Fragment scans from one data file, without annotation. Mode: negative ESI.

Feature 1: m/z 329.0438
```
273.0662,100
201.0781,93
125.0465,48
245.0690,46
244.0648,27
247.0864,27
302.0605,20
169.0329,18
145.0329,17
301.0514,15
153.0424,15
211.0983,12
313.0535,12
240.2138,11
301.0690,11
215.2299,11
273.2719,11
101.0388,10
188.0717,9
269.0608,9
313.1437,8
168.0257,7
244.9119,7
141.0336,5
256.0612,4
217.0713,4
274.0814,3
```

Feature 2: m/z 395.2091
```
124.9912,100
105.0270,89
145.0349,84
173.0253,76
340.0084,60
283.1037,51
169.0281,48
280.8671,47
153.0381,45
209.0164,43
287.2237,43
171.0615,42
312.0905,31
183.0134,29
```

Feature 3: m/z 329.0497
```
153.0209,100
107.0151,33
124.0139,28
111.0096,26
136.9906,26
137.0222,15
109.0289,13
152.0159,10
135.0100,9
123.0471,6
123.0082,6
179.0014,5
181.0185,5
151.0435,5
165.0247,3
139.0420,3
223.0257,3
149.0440,2
```

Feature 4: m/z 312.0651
```
153.0363,100
283.0704,61
125.0419,47
183.0149,44
102.0351,41
255.0745,35
268.0830,18
119.0488,12
101.0406,10
238.0711,10
270.0605,9
182.0375,9
141.0350,8
181.0333,8
242.0649,7
227.0794,6
201.0742,5
129.0389,5
209.0302,5
170.0280,4
240.0914,4
194.0254,4
113.0416,3
228.0914,3
266.0691,2
244.0793,2
```

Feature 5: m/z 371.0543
```
145.0328,100
173.0282,46
169.0337,10
371.0502,7
282.0996,6
101.0317,3
113.0382,3
141.0383,3
271.0822,2
297.0664,2
```

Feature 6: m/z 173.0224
```
145.0302,100
101.0443,25
117.6673,16
```

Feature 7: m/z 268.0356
```
117.0642,100
167.0568,81
211.1111,69
183.0406,57
```

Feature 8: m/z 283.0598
```
211.0447,100
239.0407,59
107.0145,58
117.0310,40
183.0428,38
150.9991,37
268.0457,35
167.0471,28
195.0528,20
171.0462,20
267.0353,11
130.0440,10
155.0501,10
169.0343,8
119.0152,7
133.0286,7
199.0430,7
116.0278,7
158.0396,6
149.9982,6
210.0370,6
143.0514,6
122.0011,6
166.0476,5
141.0382,5
182.0400,4
154.0438,4
147.0123,3
```

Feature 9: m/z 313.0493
```
201.0757,100
228.0643,46
269.0682,42
125.0424,39
153.0380,39
284.0566,36
256.0601,26
241.0634,7
200.0672,6
213.0764,6
285.1114,5
115.0547,4
212.0671,3
125.0745,3
183.0162,3
184.0213,3
240.0667,2
229.2173,2
187.0664,2
228.2129,2
137.0411,2
```

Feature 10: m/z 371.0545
```
145.0312,100
173.0276,45
271.0822,16
297.0630,15
169.0325,14
195.0480,13
269.0662,8
101.0390,7
141.0375,6
243.0829,4
325.0592,4
129.0350,3
113.0464,3
171.0474,3
167.0521,3
143.0463,2
282.0727,2
197.0294,2
```

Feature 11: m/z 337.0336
```
210.0325,100
195.0466,91
193.0286,85
183.0467,46
183.0144,32
169.0343,28
238.0291,24
167.0531,20
197.0295,18
221.0289,18
165.0362,17
145.0360,16
182.0416,14
141.0368,14
125.0421,14
137.0433,14
223.0434,13
153.0364,12
209.0306,11
209.0634,8
177.0385,8
101.0404,7
237.0603,7
225.0599,7
207.0488,7
155.0536,7
119.0505,6
295.0337,6
```

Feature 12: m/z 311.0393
```
153.0220,100
107.0146,60
136.9902,44
111.0086,36
124.0206,20
109.0292,17
135.0142,15
152.0134,12
137.0318,5
151.0416,5
105.0341,3
181.0175,3
139.0049,2
150.0268,2
121.0322,2
108.9935,2
```

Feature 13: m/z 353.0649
```
123.0462,100
145.0323,85
167.0385,41
173.0269,29
137.0268,23
179.0375,23
125.0247,15
163.0108,8
107.0108,8
229.8547,6
129.0329,6
292.8004,5
135.0107,4
151.0072,4
109.0278,4
161.0267,3
285.0648,3
151.0851,3
309.8773,3
169.0163,2
174.1378,2
257.0646,2
141.0313,2
269.0743,2
```

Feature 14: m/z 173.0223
```
145.0285,100
```

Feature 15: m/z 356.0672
```
269.0668,100
285.0633,88
297.0645,72
257.0649,43
201.0759,29
313.0583,20
145.0286,18
325.0634,17
241.0677,12
284.0526,12
282.0740,10
311.0693,9
313.0296,9
258.0729,7
229.0748,6
242.0685,6
310.0693,5
298.0609,5
139.0975,4
272.0958,4
298.1856,4
153.0327,4
101.0420,4
257.9582,4
326.0753,3
195.0524,3
283.0899,3
213.0726,3
```

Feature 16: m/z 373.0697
```
297.0641,100
145.0312,79
326.0688,73
283.0829,67
284.0589,54
282.0782,45
269.0682,40
173.0271,37
310.0718,34
271.0797,33
311.0778,27
312.0506,23
243.0878,22
325.0593,20
256.0575,20
254.0778,17
101.0401,14
169.0333,13
241.0695,13
301.0636,13
273.0634,11
245.0714,9
281.0687,9
201.0703,9
225.0773,9
304.0766,8
304.0456,8
253.0697,8
```

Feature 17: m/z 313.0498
```
201.0729,100
269.0666,41
228.0603,34
125.0376,31
153.0409,28
256.0563,25
284.0571,16
229.0729,12
285.0677,10
313.0473,10
241.0705,7
228.0972,5
284.1840,5
284.0457,4
229.0889,4
177.1698,4
229.0586,3
257.0735,3
200.0658,3
243.2014,3
230.0744,3
228.9214,3
201.2428,2
183.0194,2
284.0869,2
```

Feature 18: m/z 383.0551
```
145.0316,100
169.0321,86
141.0366,46
173.0277,43
197.0279,22
113.0398,17
268.0592,7
125.0403,7
282.0752,7
253.0735,5
297.0626,5
310.0694,5
355.0701,4
101.0395,4
153.0367,3
225.0739,3
212.0674,2
265.0729,2
281.0666,2
```

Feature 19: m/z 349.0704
```
219.0500,100
234.0379,97
206.0416,94
263.0397,73
247.0450,58
191.0543,53
319.0353,48
195.0476,38
291.0344,37
305.0485,28
334.0570,25
190.0455,25
179.0529,24
262.0320,23
318.0247,22
218.0379,22
194.0392,22
166.0459,21
169.0285,20
223.0461,19
278.0639,18
221.0267,18
203.0530,18
232.0460,17
261.0582,17
178.0397,13
277.0603,12
249.0654,11
```

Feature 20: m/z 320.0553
```
192.0494,100
232.0457,79
220.0441,71
205.0562,54
208.0437,38
304.0341,27
155.0511,25
176.0517,25
260.0410,22
183.0470,22
278.0527,20
249.0486,20
188.0547,18
164.0540,18
218.0658,17
180.0505,15
246.0596,15
168.0473,12
302.0536,12
152.0526,12
204.0474,11
216.0521,9
190.0699,9
194.0661,9
245.0516,8
140.0521,8
236.0411,7
126.0395,7
```

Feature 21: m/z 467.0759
```
452.0725,100
395.0679,79
133.0274,70
318.0317,46
234.0251,46
351.0726,31
262.0263,28
424.0606,26
323.0820,26
396.0820,22
368.0917,18
368.0667,16
206.0421,16
379.0615,14
190.0468,14
339.0829,13
367.0729,13
290.0415,11
218.0379,11
408.0735,11
287.0401,10
145.0306,9
247.0482,8
232.0597,8
340.0757,8
423.0617,8
201.0078,8
260.0506,8
```

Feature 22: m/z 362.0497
```
161.0261,100
218.0149,70
192.0292,50
146.0239,50
148.0423,50
188.0385,47
107.0127,45
137.0253,44
121.0287,40
215.0255,37
117.0384,35
160.0438,34
191.0285,33
133.0157,33
165.0225,30
216.0330,30
234.0456,30
118.0324,28
119.0155,21
186.0248,21
242.0163,20
149.0176,19
158.0290,18
145.0311,18
201.0481,18
179.0411,17
123.0103,17
172.0399,16
```

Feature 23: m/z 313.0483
```
201.0726,100
269.0673,54
153.0365,51
125.0421,44
257.0605,28
285.0544,24
229.0712,23
256.0575,22
228.0624,17
284.0526,15
286.0303,12
200.0653,9
241.0687,7
213.0721,6
101.0405,5
```

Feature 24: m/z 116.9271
```
116.9302,100
```

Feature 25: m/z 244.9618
```
110.9794,100
114.9882,36
```

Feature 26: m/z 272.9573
```
114.9901,100
158.9806,49
110.9781,4
112.9780,2
```

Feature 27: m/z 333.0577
```
152.9933,100
171.0073,25
```

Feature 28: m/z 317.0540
```
148.9923,100
106.9821,88
134.9781,75
122.9777,75
164.9866,55
152.9857,37
141.0208,26
136.9883,23
161.0213,22
125.0239,15
127.0416,15
225.0126,13
138.9378,11
114.0239,10
```

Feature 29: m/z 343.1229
```
101.0296,100
156.9432,79
```

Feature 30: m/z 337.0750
```
113.9980,100
```
